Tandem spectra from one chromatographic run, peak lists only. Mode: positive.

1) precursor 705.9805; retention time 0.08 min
84.9636; 122 / 115.0064; 138
131.9593; 109 / 382.1306; 95
382.3952; 116 / 384.8988; 83
390.9172; 138 / 392.8615; 83
396.0598; 91 / 410.3714; 111
416.8934; 83 / 422.7676; 85
442.2573; 111 / 476.9589; 161
485.7741; 85 / 537.9938; 101
544.1537; 109 / 554.7698; 83
556.4194; 87 / 582.0151; 142
591.9691; 95 / 599.9628; 83
602.0216; 617 / 603.0197; 128
617.9927; 116 / 622.0330; 256
623.0296; 93 / 624.2855; 124
644.0107; 262 / 644.9972; 107
665.9809; 126 / 685.9749; 163
686.9660; 101 / 687.9858; 178
690.0276; 107 / 705.9820; 999

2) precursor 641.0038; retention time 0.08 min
125.9899; 160 / 145.9942; 127
188.9877; 122 / 250.9684; 111
252.9218; 152 / 295.9486; 162
296.8523; 157 / 317.9945; 144
384.2555; 141 / 393.9538; 130
397.2398; 108 / 416.8041; 119
424.4084; 149 / 439.9900; 108
448.7659; 127 / 455.9798; 119
466.2514; 135 / 482.9213; 144
484.8456; 111 / 493.9498; 119
499.9908; 125 / 508.7510; 127
508.8631; 133 / 512.8129; 122
517.7728; 160 / 521.9159; 111
524.8450; 122 / 538.0040; 122
540.0092; 355 / 563.0043; 138
582.0226; 111 / 593.5665; 203
602.0261; 999 / 603.0222; 222
615.2083; 116 / 637.9907; 119

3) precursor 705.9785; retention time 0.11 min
84.9603; 157 / 188.0099; 99
271.9730; 112 / 384.9066; 95
412.7590; 112 / 435.9706; 97
453.9950; 95 / 465.4146; 121
507.8813; 117 / 512.8173; 121
514.3131; 152 / 518.0034; 117
525.9341; 97 / 532.8872; 115
538.3489; 95 / 549.9662; 112
557.2543; 97 / 561.9961; 115
565.7153; 108 / 582.0212; 185
583.0156; 108 / 584.4086; 108
585.5001; 101 / 593.9103; 93
599.9432; 101 / 602.0175; 560
603.0249; 95 / 622.0298; 287
622.5579; 95 / 640.0259; 119
644.0063; 243 / 644.9989; 119
648.9646; 108 / 669.9851; 97
685.9877; 210 / 705.9834; 999

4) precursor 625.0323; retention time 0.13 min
393.9700; 55 / 475.9921; 50
477.9887; 62 / 540.0046; 167
541.0070; 41 / 558.0173; 75
622.0280; 999 / 623.0309; 361

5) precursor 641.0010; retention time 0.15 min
168.0023; 137 / 185.0131; 103
230.0082; 116 / 250.0528; 83
290.9357; 96 / 308.9975; 92
318.9420; 105 / 325.2361; 111
326.2515; 83 / 338.9559; 118
346.2679; 92 / 354.8517; 100
392.9918; 146 / 414.8341; 101
419.9763; 105 / 444.7866; 107
462.3618; 103 / 475.6573; 90
483.8614; 88 / 490.0034; 86
491.9637; 98 / 493.9236; 85
503.2104; 88 / 520.0012; 94
521.9988; 201 / 540.0062; 131
546.7822; 90 / 562.0215; 100
582.0118; 143 / 583.0065; 101
602.0189; 999 / 603.0247; 169
603.8247; 96 / 621.8244; 115
622.0404; 88 / 640.9951; 96

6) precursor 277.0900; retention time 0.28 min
84.0435; 207 / 85.0290; 69
97.0284; 112 / 98.0260; 80
99.0206; 74 / 100.9935; 82
102.9443; 69 / 110.0589; 86
113.0723; 74 / 116.9878; 105
123.0460; 75 / 127.0443; 75
130.0809; 79 / 143.0236; 84
143.0817; 91 / 144.1051; 72
146.0712; 88 / 147.1135; 72
149.9995; 70 / 152.0610; 105
156.0270; 69 / 164.0013; 70
174.0340; 70 / 189.0061; 91
198.0449; 95 / 198.1110; 75
205.1172; 100 / 205.9935; 72
208.9977; 89 / 210.0558; 74
210.1173; 78 / 214.9692; 75
221.0329; 74 / 226.1029; 87
238.9921; 85 / 277.0908; 999

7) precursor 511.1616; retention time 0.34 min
85.0278; 57 / 91.0544; 57
111.0455; 53 / 115.0363; 46
176.1119; 48 / 182.9985; 41
183.0926; 49 / 186.9870; 63
190.9910; 40 / 200.0447; 52
216.0111; 46 / 217.9879; 46
223.0096; 43 / 228.0614; 44
249.0446; 41 / 258.1051; 41
259.0819; 77 / 261.9908; 62
263.0465; 96 / 264.8691; 46
277.0868; 103 / 298.0525; 61
320.9334; 45 / 323.2241; 41
339.0144; 55 / 344.9742; 45
347.0935; 45 / 353.1048; 55
367.9472; 43 / 373.0752; 52
401.0610; 45 / 419.1148; 68
438.1155; 52 / 445.0884; 48
475.0676; 52 / 511.1623; 999

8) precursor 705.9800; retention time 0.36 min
130.0797; 150 / 172.0959; 116
177.0500; 145 / 228.0557; 134
266.9473; 170 / 273.0323; 125
290.9627; 114 / 293.1100; 150
376.0457; 188 / 384.9653; 123
400.3328; 114 / 425.9828; 168
437.8867; 118 / 439.1440; 132
455.0545; 118 / 457.2247; 118
488.7674; 118 / 491.5580; 125
495.0641; 118 / 498.3608; 121
501.1875; 185 / 505.5052; 127
554.8122; 127 / 561.9861; 192
582.0074; 183 / 597.0788; 130
597.9891; 121 / 602.0223; 675
602.1711; 139 / 603.0233; 206
622.0315; 387 / 644.0092; 217
665.9761; 123 / 674.0917; 208
685.9728; 143 / 705.9830; 999

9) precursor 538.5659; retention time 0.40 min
102.0185; 193 / 115.0064; 147
117.0559; 143 / 141.0333; 163
148.0675; 117 / 161.0333; 136
177.9877; 163 / 191.0420; 152
197.0389; 131 / 202.0236; 166
209.0350; 117 / 215.0508; 152
228.0593; 999 / 231.9540; 131
237.0598; 145 / 255.0161; 134
259.9225; 152 / 266.0255; 122
275.1100; 140 / 291.0339; 140
306.0339; 117 / 308.9659; 159
309.0584; 129 / 312.0172; 122
338.9814; 168 / 340.0190; 134
340.2234; 136 / 341.0527; 173
350.0256; 138 / 355.0838; 134
359.9859; 154 / 399.0648; 140
412.0890; 143 / 453.0941; 129
455.1121; 180 / 494.1930; 131

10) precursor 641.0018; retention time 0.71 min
141.0002; 241 / 240.9261; 223
276.9895; 234 / 283.0410; 260
286.9397; 171 / 312.9521; 160
328.9935; 204 / 330.0799; 230
331.9463; 197 / 364.0030; 167
367.1310; 163 / 455.0676; 208
455.9841; 267 / 457.9561; 160
471.0073; 219 / 474.9852; 193
476.9848; 200 / 492.4840; 238
498.3429; 163 / 499.9953; 282
510.6677; 301 / 518.0009; 167
526.8785; 167 / 530.8471; 301
538.0170; 193 / 540.0035; 252
543.1202; 208 / 567.1255; 171
581.2266; 160 / 582.0227; 290
583.0110; 204 / 583.9571; 167
600.0214; 178 / 602.0277; 999
603.0204; 379 / 606.8931; 186

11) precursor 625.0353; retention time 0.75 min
393.9694; 43 / 475.9902; 48
477.9884; 68 / 540.0050; 163
541.0071; 45 / 558.0157; 56
622.0283; 999 / 623.0311; 324

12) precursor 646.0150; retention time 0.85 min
169.0501; 68 / 198.0028; 62
277.0127; 77 / 294.8893; 80
302.7802; 82 / 309.1511; 63
334.1304; 57 / 335.1670; 62
345.2400; 88 / 357.2186; 59
362.9227; 79 / 368.8858; 65
409.3732; 92 / 412.9773; 63
419.2064; 83 / 425.1583; 59
438.0404; 68 / 467.9444; 65
483.1223; 62 / 483.1792; 100
490.1351; 62 / 495.0595; 97
499.9152; 57 / 515.3237; 62
517.2075; 59 / 519.1263; 72
520.8082; 68 / 543.2869; 76
552.4543; 80 / 554.4187; 59
565.5168; 71 / 579.4688; 79
597.1320; 59 / 597.1660; 62
622.0422; 60 / 644.0078; 999

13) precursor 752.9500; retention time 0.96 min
116.0621; 135 / 129.0528; 999
170.0130; 102 / 291.0847; 135
323.9142; 124 / 375.9722; 104
395.8145; 115 / 462.0794; 104
477.4972; 148 / 477.9911; 141
480.3601; 126 / 496.3343; 100
499.9818; 107 / 519.9935; 200
520.2548; 124 / 520.7809; 163
520.8944; 115 / 540.0159; 220
602.0257; 229 / 622.0255; 137
623.0158; 146 / 629.9412; 122
642.2007; 124 / 691.9295; 113
699.5797; 100 / 705.9796; 192
706.9681; 122 / 709.9200; 187
711.9379; 172 / 712.9069; 152
723.9968; 104 / 727.9537; 98
729.9433; 124 / 731.9286; 222
747.9457; 155 / 750.9941; 100

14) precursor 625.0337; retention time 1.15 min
393.9703; 42 / 413.9765; 41
475.9943; 41 / 477.9872; 68
540.0042; 146 / 558.0144; 56
622.0287; 999 / 623.0308; 369

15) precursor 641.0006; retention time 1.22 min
97.0305; 188 / 122.0050; 140
163.0605; 143 / 252.9345; 143
263.9413; 169 / 283.0410; 124
289.9394; 134 / 315.9664; 156
318.9313; 130 / 328.0962; 213
354.9696; 150 / 389.8724; 181
401.8976; 194 / 414.9594; 118
425.8637; 134 / 437.1713; 150
455.9815; 127 / 463.8763; 204
477.5582; 181 / 478.9799; 134
484.4737; 134 / 495.9979; 127
497.1631; 127 / 522.4207; 172
539.9967; 153 / 541.0233; 130
542.8329; 191 / 582.0178; 169
602.0244; 999 / 603.0165; 449
603.9188; 130 / 617.9629; 216
619.9646; 124 / 622.0311; 519
623.0180; 134 / 637.9839; 153

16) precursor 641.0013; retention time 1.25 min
171.9551; 112 / 232.9209; 120
253.1397; 128 / 278.9850; 120
295.2036; 128 / 316.9744; 131
321.9813; 136 / 329.0909; 125
329.9607; 243 / 386.9416; 136
389.9548; 174 / 394.8936; 123
415.8387; 142 / 442.8597; 182
450.7814; 112 / 456.9398; 107
457.7477; 123 / 464.1888; 190
475.9997; 174 / 486.5150; 120
517.9959; 345 / 518.3702; 118
522.8485; 136 / 522.9885; 147
529.5241; 115 / 540.0248; 110
546.6844; 150 / 560.5682; 134
562.0159; 187 / 582.0134; 222
595.6949; 136 / 599.9775; 147
602.0187; 999 / 603.0220; 150
608.5349; 219 / 641.0048; 158

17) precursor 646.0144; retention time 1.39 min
109.0247; 88 / 176.9575; 62
222.0339; 85 / 231.0466; 64
292.9160; 59 / 304.8283; 81
332.9324; 86 / 359.0851; 85
363.8767; 101 / 381.8471; 67
395.8979; 61 / 398.8227; 97
400.2732; 88 / 416.9424; 59
417.7181; 64 / 427.0299; 59
435.3941; 89 / 441.3800; 102
457.0123; 69 / 468.7664; 57
485.1787; 85 / 485.6912; 88
499.9955; 75 / 509.8461; 67
517.8681; 75 / 520.3640; 88
528.7697; 64 / 533.1998; 96
534.7618; 57 / 537.2750; 81
538.8245; 59 / 539.6879; 70
556.7527; 77 / 572.2222; 70
602.0346; 81 / 644.0077; 999

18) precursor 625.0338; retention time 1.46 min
475.9918; 53 / 477.9890; 71
540.0044; 161 / 558.0157; 63
622.0285; 999 / 623.0308; 358

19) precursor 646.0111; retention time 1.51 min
134.9890; 88 / 194.9431; 63
238.9122; 66 / 243.7550; 63
268.0724; 69 / 281.7883; 83
310.8770; 66 / 332.3487; 64
361.8973; 63 / 368.8593; 66
406.9273; 77 / 422.3673; 71
430.8098; 64 / 430.9294; 86
432.9628; 82 / 464.0477; 64
465.9384; 77 / 476.9937; 67
484.9685; 83 / 489.0225; 71
490.0870; 91 / 503.1123; 82
512.0347; 93 / 518.8740; 71
531.9702; 67 / 532.0527; 113
532.8326; 100 / 539.9962; 63
542.6989; 85 / 546.9589; 66
559.8909; 67 / 587.0555; 67
622.0206; 63 / 643.3151; 66
644.0085; 999 / 644.1418; 67

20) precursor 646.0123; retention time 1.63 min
163.0605; 60 / 194.0364; 49
327.0707; 70 / 341.0821; 47
347.8494; 61 / 359.2319; 41
364.9634; 43 / 385.9411; 55
390.7955; 47 / 399.4144; 47
425.8228; 91 / 430.9788; 47
452.2093; 53 / 454.2706; 84
458.2881; 56 / 459.0545; 41
476.9762; 47 / 477.9797; 48
478.1275; 42 / 510.8834; 81
511.8815; 72 / 518.2073; 63
524.1849; 60 / 528.8519; 43
549.7941; 58 / 556.2320; 47
584.0196; 53 / 585.9575; 66
602.0344; 43 / 611.6582; 51
622.0176; 44 / 644.0101; 999
646.0134; 108

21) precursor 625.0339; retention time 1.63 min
393.9704; 45 / 475.9937; 41
477.9895; 70 / 540.0052; 142
541.0074; 44 / 558.0159; 42
622.0287; 999 / 623.0309; 337

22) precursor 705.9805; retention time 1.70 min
84.9123; 175 / 84.9622; 186
130.0796; 117 / 204.9447; 98
367.9128; 177 / 373.9627; 94
405.2364; 94 / 410.9314; 120
411.9113; 102 / 412.9612; 135
415.9725; 128 / 432.8712; 100
440.4196; 113 / 479.0147; 94
527.9514; 107 / 531.1265; 111
535.9346; 113 / 562.9902; 105
570.9765; 92 / 575.9708; 102
582.0116; 254 / 583.0226; 117
591.8531; 120 / 595.2970; 96
602.0218; 527 / 603.0310; 109
614.7054; 98 / 622.0232; 207
633.0189; 145 / 639.9432; 94
644.0067; 393 / 665.9604; 96
676.7732; 96 / 685.9814; 205
690.0132; 109 / 705.9756; 999

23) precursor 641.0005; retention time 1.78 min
182.9715; 165 / 186.9706; 146
189.0479; 165 / 191.9676; 152
204.9703; 133 / 208.0358; 140
218.9194; 143 / 261.9682; 174
274.0262; 206 / 285.1622; 133
287.9522; 155 / 295.2138; 155
311.0033; 238 / 329.0692; 133
331.2100; 149 / 333.9431; 174
335.2070; 133 / 357.3878; 146
390.9453; 133 / 392.7906; 168
404.0886; 143 / 433.4422; 152
435.9873; 190 / 440.3195; 140
453.9951; 155 / 466.8226; 165
501.9933; 155 / 518.0112; 197
518.3022; 146 / 564.5009; 174
573.9448; 152 / 582.0114; 298
583.0213; 149 / 602.0243; 999
604.0134; 273 / 604.1191; 143

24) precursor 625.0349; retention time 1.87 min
393.9710; 41 / 455.9857; 44
477.9866; 69 / 540.0045; 157
541.0073; 42 / 558.0139; 51
622.0286; 999 / 623.0313; 322

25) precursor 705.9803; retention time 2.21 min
84.0826; 162 / 84.9627; 119
87.0953; 150 / 250.9244; 131
339.1938; 105 / 344.9853; 134
432.8837; 105 / 484.8896; 119
488.8026; 119 / 490.9455; 107
517.9885; 162 / 526.2764; 107
542.7774; 162 / 549.9666; 126
555.4117; 114 / 559.9377; 141
573.9830; 119 / 582.0164; 195
586.1741; 110 / 588.4531; 112
601.8248; 145 / 602.0194; 908
603.0214; 205 / 605.0285; 136
622.0219; 272 / 643.9505; 217
644.0127; 451 / 645.0338; 126
658.9761; 148 / 678.1550; 107
679.9766; 107 / 685.9739; 267
688.0071; 157 / 689.9842; 122
692.0073; 105 / 705.9810; 999

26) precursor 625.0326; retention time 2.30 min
393.9695; 49 / 477.9866; 57
540.0049; 138 / 541.0066; 43
558.0146; 54 / 622.0286; 999
623.0308; 344

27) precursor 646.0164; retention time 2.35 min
97.0286; 120 / 136.0583; 101
169.0942; 88 / 220.0152; 71
254.0393; 86 / 271.0822; 86
298.9835; 71 / 309.0395; 110
310.9893; 101 / 338.9340; 107
359.2547; 92 / 360.9260; 77
363.9464; 105 / 375.0248; 90
393.3506; 107 / 396.8598; 75
412.8281; 84 / 424.8184; 88
435.9544; 84 / 469.9682; 79
493.1508; 86 / 495.3873; 84
496.1576; 73 / 509.7698; 82
521.0310; 105 / 524.4219; 112
532.1812; 112 / 544.7016; 86
557.0953; 109 / 558.8752; 94
563.7504; 101 / 568.7083; 75
585.7845; 79 / 602.0165; 80
615.0707; 73 / 644.0055; 999

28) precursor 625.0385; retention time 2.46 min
393.9697; 43 / 477.9884; 59
540.0044; 145 / 541.0071; 43
558.0145; 43 / 622.0279; 999
623.0306; 347

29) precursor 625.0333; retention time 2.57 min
393.9704; 42 / 455.9862; 44
477.9894; 60 / 540.0051; 135
558.0145; 50 / 622.0282; 999
623.0304; 350

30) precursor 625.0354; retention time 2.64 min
393.9703; 49 / 475.9929; 48
477.9885; 71 / 540.0039; 159
558.0139; 55 / 622.0280; 999
623.0308; 360

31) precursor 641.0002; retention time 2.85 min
105.0713; 175 / 169.0657; 131
183.0768; 122 / 191.9650; 114
193.0490; 109 / 199.0703; 133
205.9764; 118 / 245.9483; 131
290.9866; 122 / 311.9682; 160
320.9941; 129 / 349.0037; 114
351.9590; 188 / 375.9687; 125
407.0237; 144 / 446.8477; 138
464.1848; 131 / 468.0866; 118
498.1613; 125 / 498.3565; 149
499.2002; 125 / 517.9969; 177
519.9922; 151 / 521.9844; 127
539.0092; 120 / 540.0109; 157
561.9999; 160 / 563.1227; 140
564.0195; 142 / 602.0227; 999
602.4592; 166 / 603.0214; 114
606.1541; 118 / 619.9769; 135
622.0251; 164 / 637.9674; 249

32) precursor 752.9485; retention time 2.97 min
129.0528; 999 / 159.0840; 107
264.0512; 112 / 353.0190; 169
393.9777; 110 / 395.9770; 110
397.4699; 114 / 415.0892; 116
418.1612; 147 / 443.1403; 125
475.9869; 114 / 485.3232; 114
535.5253; 112 / 538.8892; 116
540.0100; 248 / 540.7877; 114
541.0052; 136 / 582.0063; 118
600.9570; 125 / 602.0220; 138
620.2835; 107 / 622.0244; 195
627.9224; 120 / 645.9349; 112
672.0545; 123 / 689.9232; 129
691.9518; 123 / 693.9471; 131
698.1138; 112 / 705.9766; 112
709.9332; 202 / 711.9296; 230
712.9066; 120 / 729.9291; 287
731.9283; 175 / 747.8270; 134

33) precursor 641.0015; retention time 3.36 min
170.0261; 116 / 178.9362; 112
233.0939; 112 / 254.1026; 153
254.9749; 145 / 255.0162; 118
292.9126; 142 / 314.1103; 132
328.9972; 122 / 330.9293; 140
351.9588; 108 / 378.4553; 128
383.2236; 112 / 389.4643; 108
393.9861; 110 / 421.7954; 108
455.9928; 126 / 460.9873; 110
466.5564; 134 / 471.9398; 112
480.0249; 116 / 510.4118; 106
518.0093; 212 / 519.9966; 122
536.8833; 108 / 540.0117; 124
541.9932; 134 / 545.8388; 114
558.0059; 116 / 571.5422; 114
582.0196; 256 / 597.9584; 128
600.0556; 110 / 602.0229; 999
603.0232; 287 / 637.9752; 106

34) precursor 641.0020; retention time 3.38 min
81.0728; 150 / 86.0981; 158
115.9636; 176 / 119.0866; 140
122.0029; 154 / 140.0057; 121
172.1063; 117 / 182.9743; 113
201.9728; 115 / 263.9413; 125
297.0168; 113 / 297.9907; 117
300.0294; 117 / 311.9560; 150
329.9571; 195 / 365.1761; 109
372.2002; 129 / 392.9838; 142
393.9633; 224 / 400.8540; 115
424.3267; 115 / 429.8077; 172
430.0219; 123 / 430.4260; 146
455.9886; 111 / 456.9909; 172
476.9719; 111 / 518.0124; 115
524.7723; 113 / 529.9498; 137
538.0164; 135 / 582.0167; 115
602.0215; 999 / 603.0294; 199
617.9733; 176 / 640.9924; 129

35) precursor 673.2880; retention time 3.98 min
102.0546; 76 / 124.0780; 91
155.0822; 70 / 159.0939; 84
183.0818; 81 / 193.0655; 80
201.1288; 87 / 265.1053; 77
305.1233; 83 / 310.1268; 77
324.1185; 79 / 335.1415; 84
335.8152; 81 / 343.1638; 538
344.1724; 784 / 345.1752; 254
378.0762; 72 / 381.1029; 81
381.2139; 72 / 397.2319; 90
406.1775; 70 / 407.1196; 74
450.9671; 94 / 468.2498; 154
469.2554; 267 / 470.2614; 178
474.3441; 73 / 507.6843; 76
526.1075; 81 / 548.2050; 412
555.2617; 114 / 610.1691; 109
622.0188; 110 / 632.9489; 79
667.9834; 72 / 673.2893; 999

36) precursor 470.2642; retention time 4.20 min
109.0683; 100 / 110.0714; 75
115.9765; 72 / 126.0917; 146
166.0855; 204 / 167.0896; 96
170.9918; 74 / 172.1220; 74
172.1507; 77 / 174.1179; 110
180.1009; 113 / 227.1466; 80
256.1700; 80 / 261.0263; 71
261.1516; 91 / 266.1067; 96
269.9409; 91 / 271.8846; 74
285.1623; 135 / 286.1603; 83
299.0924; 76 / 299.1656; 77
304.1345; 75 / 305.2311; 87
325.0173; 83 / 345.1789; 999
346.1833; 215 / 350.2191; 76
353.2490; 105 / 369.2106; 74
401.0730; 79 / 428.0493; 72
434.0137; 75 / 450.6971; 85
450.8955; 75 / 470.2625; 585

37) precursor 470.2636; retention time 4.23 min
110.1069; 42 / 124.0737; 71
126.0900; 48 / 127.1105; 41
139.0476; 43 / 149.1337; 41
166.0855; 95 / 172.0803; 43
173.0937; 42 / 180.1026; 137
189.0234; 44 / 193.1291; 44
194.0774; 67 / 197.1003; 44
197.1355; 50 / 202.0463; 50
266.9084; 54 / 266.9928; 49
285.1603; 66 / 303.1731; 56
304.1671; 57 / 316.0160; 55
322.1170; 48 / 344.1741; 55
345.1794; 999 / 346.1831; 220
347.1921; 46 / 352.0148; 43
359.2495; 66 / 361.2773; 43
373.2327; 43 / 401.2244; 47
406.8712; 46 / 415.0973; 42
453.2289; 44 / 470.2649; 376

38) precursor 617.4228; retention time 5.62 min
108.0017; 151 / 135.1156; 226
149.1334; 209 / 159.1143; 152
161.1337; 261 / 173.1306; 149
202.0833; 211 / 221.1547; 189
245.9337; 158 / 247.1742; 152
269.9356; 143 / 311.9477; 204
313.1526; 226 / 315.1735; 143
325.1494; 162 / 357.2789; 999
358.2798; 606 / 373.9663; 151
393.9671; 277 / 411.1969; 288
411.9807; 147 / 415.9702; 219
429.2083; 351 / 431.2045; 175
431.2378; 358 / 433.2836; 420
447.2147; 646 / 448.2186; 154
449.2175; 384 / 449.2524; 608
450.2604; 165 / 455.9892; 296
475.9915; 244 / 477.9922; 566
540.0047; 858 / 558.0172; 252

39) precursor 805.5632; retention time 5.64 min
135.1169; 56 / 161.1346; 42
221.1541; 47 / 230.1680; 45
357.2772; 340 / 358.2787; 118
413.2663; 757 / 414.2667; 277
415.2796; 999 / 416.2809; 221
431.2462; 114 / 433.2711; 88
448.2316; 46 / 449.2579; 191
450.2563; 64 / 465.2415; 44
622.0260; 59 / 787.5132; 70

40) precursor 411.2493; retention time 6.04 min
107.0656; 98 / 112.0745; 90
112.9962; 86 / 167.0656; 97
168.0951; 105 / 174.9059; 86
175.0006; 86 / 177.0181; 91
183.1223; 97 / 190.1074; 90
194.9098; 100 / 201.1712; 116
211.0723; 97 / 227.1107; 98
238.9922; 90 / 240.0907; 97
257.9328; 95 / 283.9618; 93
285.0718; 91 / 292.7698; 109
303.3342; 123 / 313.2020; 91
320.9763; 97 / 328.0460; 112
331.1212; 105 / 331.2102; 126
334.8543; 93 / 340.0659; 90
341.2308; 97 / 346.1385; 142
359.2419; 118 / 361.0808; 90
362.0108; 93 / 392.1685; 95
402.1808; 93 / 411.2458; 999

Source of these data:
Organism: Rattus norvegicus
Mass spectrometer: maXis
Sample: material: feces; method: C18 reverse-phase LC-MS/MS, positive polarity
Study: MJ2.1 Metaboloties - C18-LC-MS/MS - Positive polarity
